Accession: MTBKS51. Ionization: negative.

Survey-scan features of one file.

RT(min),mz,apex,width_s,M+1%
6.00,496.096,3.5e1,5,-
6.00,975.215,3.5e1,4,-
6.00,1009.158,2.5e1,5,-
6.00,991.198,2.4e1,5,-
6.00,115.919,2.1e1,11,-
6.00,609.975,1.8e1,5,-
6.00,188.856,1.2e1,3,-
6.00,722.959,8.1e0,5,-
6.01,1006.130,4.5e1,3,-
6.01,571.028,2.7e1,6,-
6.01,969.206,2.2e1,4,-
6.01,954.239,1.9e1,4,-
6.01,1017.149,1.2e1,3,49
6.01,627.010,9.1e0,4,-
6.01,603.312,8.1e0,4,-
6.02,529.020,5.7e1,5,27
6.02,538.014,1.2e1,4,-
6.02,564.088,9.1e0,2,-
6.02,498.075,8.3e0,5,-
6.03,565.004,3.1e1,4,-
6.03,170.835,2.7e1,8,-
6.03,586.021,2.2e1,5,-
6.03,127.866,6.1e0,5,-
6.04,353.099,5.5e1,5,-
6.04,341.101,3.3e1,5,-
6.04,586.032,2.2e1,5,-
6.04,371.115,2.0e1,7,-
6.04,172.830,2.0e1,5,-
6.04,487.120,1.8e1,5,-
6.04,993.191,1.6e1,4,-
6.04,478.263,1.2e1,6,-
6.05,522.346,1.4e1,4,-
6.05,429.112,8.1e0,4,-
6.05,591.023,5.8e1,8,-
6.05,430.122,2.4e1,5,29
6.05,559.309,6.1e0,3,-
6.05,722.932,5.5e0,6,-
6.06,521.327,3.6e1,4,-
6.06,591.161,2.2e1,4,-
6.07,183.014,1.5e1,8,-
